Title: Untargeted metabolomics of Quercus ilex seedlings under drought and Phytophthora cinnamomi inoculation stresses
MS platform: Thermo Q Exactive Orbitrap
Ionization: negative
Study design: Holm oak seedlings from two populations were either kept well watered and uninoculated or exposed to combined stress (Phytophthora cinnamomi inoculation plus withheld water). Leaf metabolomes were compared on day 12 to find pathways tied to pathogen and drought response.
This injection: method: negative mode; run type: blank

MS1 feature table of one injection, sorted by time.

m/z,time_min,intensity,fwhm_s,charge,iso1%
158.928,13.14,7.1e5,7,-,-
470.820,13.14,3.9e5,9,-,-
180.899,13.14,3.0e5,11,-,-
410.847,13.14,2.4e5,9,-,-
174.926,13.14,1.9e5,10,-,-
406.825,13.14,1.9e5,6,-,-
137.873,13.14,1.7e5,6,-,-
412.846,13.14,1.6e5,3,-,-
150.897,13.14,1.5e5,5,-,-
200.919,13.14,1.5e6,11,1,16
346.886,13.14,1.3e6,14,-,-
110.943,13.14,8.2e5,10,-,-
452.820,13.14,6.0e5,11,-,-
400.857,13.14,4.7e5,10,-,-
320.886,13.14,3.5e5,11,-,-
388.874,13.14,3.2e5,9,-,-
174.964,13.14,2.5e5,4,-,-
430.838,13.14,2.4e5,12,-,-
476.787,13.14,2.0e5,6,-,-
440.837,13.14,1.8e5,9,-,-
474.866,13.14,1.6e5,3,-,-
332.833,13.14,1.6e5,2,-,-
274.960,13.14,1.5e5,4,-,-
154.933,13.15,1.9e6,11,-,-
180.862,13.15,1.5e6,8,-,-
340.863,13.15,8.0e5,10,-,-
264.882,13.15,6.0e5,11,-,-
332.868,13.15,4.9e5,12,-,-
528.449,13.15,4.9e5,3,-,-
138.871,13.15,4.2e5,8,-,-
164.998,13.15,3.2e5,8,-,-
348.913,13.15,2.6e5,5,-,-
462.827,13.15,2.6e5,9,-,-
110.985,13.15,2.3e5,13,-,-
472.816,13.15,2.2e5,8,-,-
540.801,13.15,2.1e5,6,-,-
394.840,13.15,1.9e5,9,-,-
136.872,13.15,1.8e6,9,-,-
188.894,13.15,1.2e6,9,-,-
180.922,13.15,7.9e5,13,-,-
274.873,13.15,5.8e5,5,-,-
190.978,13.15,4.1e5,4,-,-
114.938,13.15,3.5e5,7,-,-
282.870,13.15,2.7e5,13,-,-
164.894,13.15,1.9e5,6,-,-
351.904,13.15,1.9e5,8,-,-
227.912,13.15,1.7e5,9,-,-
198.922,13.16,2.6e6,11,-,-
134.875,13.16,1.7e6,10,-,-
178.865,13.16,1.2e6,8,-,-
328.880,13.16,9.8e5,15,-,-
268.907,13.16,8.3e5,11,1,20
240.943,13.16,8.2e5,14,-,-
128.959,13.16,5.5e5,12,-,-
544.774,13.16,1.9e5,5,-,-
128.928,13.16,1.7e5,2,-,-
210.923,13.16,1.6e5,4,-,-
527.446,13.16,1.3e6,3,-,-
112.420,13.16,1.3e6,3,-,-
318.881,13.16,5.8e5,9,-,-
420.839,13.16,5.7e5,13,-,-
184.857,13.16,3.1e5,8,-,-
174.950,13.16,1.9e5,2,-,-
194.886,13.16,1.7e5,6,-,-
326.843,13.16,1.5e5,4,-,-
96.520,13.16,1.5e5,2,-,-
206.885,13.17,7.9e5,8,-,-
204.957,13.17,3.8e5,4,-,-
310.888,13.17,2.9e5,5,-,-
504.792,13.17,2.2e5,8,-,-
336.843,13.17,2.2e5,5,-,-
474.813,13.17,2.1e5,10,-,-
326.852,13.17,1.5e5,7,-,-
272.876,13.18,7.4e5,9,-,-
112.418,13.18,6.3e5,2,-,-
342.860,13.18,4.1e5,8,-,-
260.980,13.18,3.3e5,7,-,-
270.970,13.18,2.7e5,5,-,-
264.934,13.18,1.0e6,10,-,-
398.856,13.18,5.6e5,11,-,-
280.925,13.18,4.2e5,6,-,-
119.907,13.18,2.7e5,11,-,-
102.949,13.18,2.6e5,6,-,-
482.808,13.18,2.3e5,8,-,-
202.918,13.19,1.2e6,11,-,-
156.929,13.19,1.1e6,11,-,-
250.894,13.19,1.1e6,9,-,-
254.889,13.19,4.0e5,9,-,-
163.897,13.19,3.1e5,7,-,-
488.827,13.19,3.0e5,10,-,-
306.860,13.19,2.4e5,6,-,-
249.912,13.19,1.7e5,2,-,-
228.931,13.19,1.7e5,7,-,-
252.891,13.19,6.5e5,8,-,-
304.862,13.19,3.8e5,7,-,-
404.830,13.19,2.9e5,8,-,-
294.871,13.19,2.1e5,6,-,-
456.846,13.19,2.0e5,6,-,-
278.898,13.20,2.4e6,11,-,-
204.888,13.20,1.4e6,8,-,-
